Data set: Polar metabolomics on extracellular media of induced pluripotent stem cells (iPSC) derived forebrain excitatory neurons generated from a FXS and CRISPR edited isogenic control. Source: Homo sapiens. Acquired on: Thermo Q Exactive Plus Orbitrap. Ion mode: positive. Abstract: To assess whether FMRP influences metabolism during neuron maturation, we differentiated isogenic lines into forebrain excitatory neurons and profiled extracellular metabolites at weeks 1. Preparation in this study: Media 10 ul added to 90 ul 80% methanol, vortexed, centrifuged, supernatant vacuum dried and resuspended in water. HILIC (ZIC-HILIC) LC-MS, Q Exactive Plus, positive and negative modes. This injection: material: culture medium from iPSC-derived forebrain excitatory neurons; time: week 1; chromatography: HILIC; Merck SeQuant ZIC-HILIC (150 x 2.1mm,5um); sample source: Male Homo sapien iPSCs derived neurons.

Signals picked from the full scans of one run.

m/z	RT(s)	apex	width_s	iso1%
158.137	897	2.3e4	22	-
219.989	899	2.8e4	36	-
137.082	899	2.6e4	35	-
213.215	899	2.3e4	35	-
83.050	899	2.2e4	39	-
168.077	899	2.2e4	13	-
220.925	899	2.2e4	16	-
300.645	899	2.2e4	15	-
200.128	899	2.0e4	41	-
110.072	900	2.2e5	22	-
211.952	900	3.0e4	118	-
235.180	900	2.4e4	26	-
147.076	900	2.0e4	26	-
107.086	902	2.0e4	13	-
170.093	902	1.8e4	13	-
124.041	903	1.5e5	16	-
234.149	903	2.6e4	55	-
190.134	903	2.3e4	13	-
130.032	903	1.9e4	25	-
129.074	903	1.8e4	9	-
111.056	905	2.2e5	118	-
118.083	905	8.0e4	25	-
212.087	905	4.7e4	58	-
197.017	905	2.7e4	20	-
278.202	905	2.0e4	15	-
228.123	905	2.0e4	12	-
134.081	905	2.0e4	19	-
238.144	905	1.8e4	9	-
212.105	907	5.1e4	38	-
154.098	907	2.9e4	57	-
242.914	907	2.3e4	9	-
171.156	907	2.2e4	19	-
173.992	907	2.1e4	22	-
179.118	907	2.0e4	29	-
119.093	907	1.7e4	20	-
160.133	909	2.2e4	10	-
186.149	909	2.1e4	12	-
260.925	909	2.1e4	12	-
98.985	909	1.9e4	16	-
274.057	910	2.6e4	39	-
166.097	910	1.9e4	23	-
103.055	912	2.6e4	13	-
185.128	912	2.4e4	19	-
264.195	912	1.8e4	16	-
212.105	913	4.9e4	28	-
213.123	913	3.2e4	54	-
206.190	913	2.3e4	35	-
183.102	915	2.5e4	39	-
261.946	915	2.5e4	20	-
149.082	915	2.5e4	13	-
121.101	915	1.9e4	7	-
167.081	915	1.9e4	12	-
95.061	916	4.2e5	16	-
120.091	916	4.3e4	29	-
200.165	916	2.0e4	16	-
314.269	916	1.9e4	9	-
240.170	916	1.6e4	29	-
87.045	918	2.9e4	51	-
243.913	918	2.0e4	16	-
212.084	919	5.5e4	80	-
239.932	919	2.4e4	46	-
222.920	919	2.1e4	13	-
162.076	919	1.9e4	26	-
104.071	921	3.5e5	39	-
89.108	921	1.5e5	83	-
230.175	921	2.2e4	49	-
297.960	921	2.1e4	22	-
162.091	921	2.0e4	22	-
115.054	922	2.4e4	9	-
137.082	922	2.3e4	17	-
74.099	923	1.2e5	23	-
212.986	923	2.9e4	71	-
126.103	923	2.4e4	26	-
164.120	923	2.2e4	16	-
76.104	923	2.0e4	15	-
124.041	925	1.4e5	38	-
251.200	925	2.3e4	25	-
181.122	925	2.2e4	44	-
105.074	925	2.0e4	15	-
113.035	925	1.8e4	30	-
110.072	926	2.2e5	61	-
153.091	926	3.3e4	74	-
135.077	926	2.9e4	45	-
170.081	926	2.5e4	64	-
209.165	926	2.1e4	23	-
199.170	926	2.0e4	20	-
300.645	928	2.9e4	51	-
155.107	928	2.5e4	99	-
285.181	928	2.4e4	9	-
165.071	928	2.4e4	26	-
203.107	928	2.1e4	48	-
232.169	929	3.0e4	46	-
107.049	929	2.7e4	38	-
275.175	929	2.3e4	38	-
212.105	931	4.3e4	12	-
282.933	931	3.3e4	44	-
174.112	931	3.1e4	48	-
234.149	931	2.2e4	16	-
118.099	932	2.5e4	38	-
111.056	934	2.2e5	39	-
182.085	934	4.0e4	91	-
134.071	934	3.3e4	22	-
120.056	934	2.4e4	10	-
220.170	934	2.1e4	52	-
112.062	934	1.9e4	10	-
149.082	935	2.9e4	12	-
195.138	935	2.5e4	100	-
97.065	935	1.7e4	6	-
133.086	937	2.4e4	30	-
160.133	937	2.3e4	15	-
190.134	937	2.2e4	20	-
158.137	937	2.0e4	15	-
118.083	938	5.8e4	10	-
165.102	938	3.5e4	65	-
124.004	938	2.7e4	16	-
173.992	938	2.2e4	19	-
138.103	938	2.1e4	15	-
140.986	939	2.6e4	28	-
108.081	939	2.5e4	13	-
184.170	939	1.7e4	20	-
179.118	941	2.1e4	17	-
118.082	942	7.9e4	61	-
290.034	942	2.4e4	25	-
328.223	942	2.2e4	23	-
137.107	942	2.0e4	23	-
291.068	942	1.8e4	17	-
159.100	944	2.6e4	23	-
314.269	945	2.7e4	23	-
221.932	945	2.6e4	64	-
219.989	945	2.6e4	39	-
228.123	945	2.5e4	35	-
201.123	945	1.9e4	32	-
120.091	947	4.4e4	19	-
282.933	947	2.8e4	25	-
184.133	947	2.3e4	51	-
304.937	947	2.2e4	7	-
162.091	947	2.0e4	9	-
212.106	948	4.2e4	17	-
206.025	948	3.2e4	48	-
107.050	948	2.7e4	6	-
224.881	948	2.5e4	28	-
84.056	948	2.4e4	12	-
97.065	948	1.9e4	13	-
146.154	950	2.3e4	33	-
120.056	950	2.0e4	19	-
216.123	950	1.9e4	19	-
113.035	950	1.8e4	7	-
199.041	950	1.6e4	15	-
211.952	951	2.6e4	15	-
118.075	951	2.5e4	19	-
115.055	951	2.2e4	25	-
124.004	951	2.0e4	15	-
188.107	951	1.9e4	42	-
170.093	951	1.7e4	10	-
165.071	953	1.9e4	12	-
100.114	953	1.6e4	10	-
156.150	954	2.2e4	9	-
211.200	954	2.1e4	13	-
212.105	955	4.6e4	22	-
140.069	955	2.7e4	83	-
196.133	955	2.4e4	23	-
283.165	955	1.6e4	10	-
170.129	957	2.0e4	13	-
261.946	957	1.9e4	10	-
297.242	958	2.3e4	9	-
178.086	958	2.0e4	23	-
224.881	958	1.8e4	10	-
88.079	960	2.7e4	15	-
251.200	960	2.6e4	9	-
130.933	960	2.5e4	38	-
237.909	960	2.3e4	19	-
130.032	960	2.2e4	25	-
105.074	960	2.2e4	28	-
141.091	960	2.1e4	15	-
146.060	960	1.8e4	17	-
120.091	961	4.2e4	12	-
300.217	961	2.3e4	23	-
181.122	961	2.3e4	33	-
168.946	961	2.2e4	28	-
211.144	961	1.7e4	10	-
290.034	963	2.5e4	35	-
269.247	963	2.3e4	10	-
134.081	964	2.4e4	28	-
146.137	964	2.4e4	26	-
228.123	964	2.1e4	10	-
187.144	964	2.1e4	10	-
173.992	964	1.8e4	10	-
156.150	966	2.5e4	9	-
160.133	967	2.9e4	15	-
139.075	967	2.0e4	16	-
185.117	968	2.4e4	19	-
274.057	968	2.3e4	10	-
214.981	968	2.2e4	16	-
374.903	968	2.0e4	32	-
170.081	968	1.9e4	10	-
234.149	970	2.2e4	29	-
162.112	971	2.6e4	13	-
229.236	971	1.8e4	9	-
181.097	971	1.7e4	16	-
134.060	973	2.0e4	20	-
118.069	974	2.2e4	12	-
219.983	974	2.1e4	26	-
235.180	974	2.1e4	17	-
200.165	974	1.8e4	10	-
135.077	974	1.8e4	13	-
203.107	976	2.2e4	15	-
211.200	977	2.2e4	13	-
113.060	979	2.6e4	64	-
285.180	979	2.0e4	12	-
128.090	979	1.7e4	10	-
165.071	980	2.0e4	19	-
282.933	982	2.5e4	9	-
